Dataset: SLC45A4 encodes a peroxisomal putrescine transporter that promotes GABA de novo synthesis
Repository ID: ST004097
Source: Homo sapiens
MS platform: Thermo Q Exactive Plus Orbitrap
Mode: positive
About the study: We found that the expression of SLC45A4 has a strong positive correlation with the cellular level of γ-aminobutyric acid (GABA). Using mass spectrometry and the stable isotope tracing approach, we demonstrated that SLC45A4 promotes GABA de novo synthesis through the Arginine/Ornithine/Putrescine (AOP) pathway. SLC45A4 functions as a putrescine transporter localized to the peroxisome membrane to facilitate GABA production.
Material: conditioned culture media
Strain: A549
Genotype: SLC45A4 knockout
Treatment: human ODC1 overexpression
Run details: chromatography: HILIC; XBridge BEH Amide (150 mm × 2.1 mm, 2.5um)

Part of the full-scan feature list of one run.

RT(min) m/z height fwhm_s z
9.74 392.287 4.0e4 11 -
9.75 131.057 5.5e4 92 -
9.75 243.083 3.8e4 8 -
9.76 271.079 5.3e4 62 -
9.76 207.123 4.3e4 15 -
9.76 402.117 4.0e4 8 -
9.76 318.264 3.9e4 13 -
9.76 460.276 3.8e4 6 -
9.76 183.077 4.3e4 42 -
9.77 157.050 5.1e4 209 -
9.77 158.118 4.9e4 265 -
9.77 153.103 4.7e4 117 -
9.77 209.078 4.5e4 46 -
9.77 197.128 4.3e4 31 -
9.79 213.160 4.4e4 67 -
9.79 157.083 4.1e4 20 -
9.79 175.108 4.0e4 13 -
9.81 247.034 9.1e4 79 -
9.81 366.139 4.7e4 70 -
9.81 310.222 3.9e4 12 -
9.82 267.120 4.0e4 24 -
9.82 244.264 4.0e4 8 -
9.82 233.079 8.9e4 348 -
9.83 337.105 2.0e5 343 -
9.83 232.023 6.5e4 100 -
9.83 393.298 5.6e4 232 -
9.83 182.139 4.3e4 67 -
9.83 267.195 4.2e4 10 -
9.83 177.038 4.0e4 5 -
9.86 355.233 4.4e4 11 -
9.87 198.185 4.7e4 84 -
9.87 178.072 3.9e4 10 -
9.88 128.107 3.8e4 18 -
9.89 584.356 4.6e4 18 -
9.89 240.180 4.0e4 7 -
9.91 269.016 1.3e5 66 -
9.91 385.210 4.1e4 41 -
9.91 460.276 3.9e4 8 -
9.91 175.108 3.9e4 8 -
9.91 680.442 4.4e4 4 -
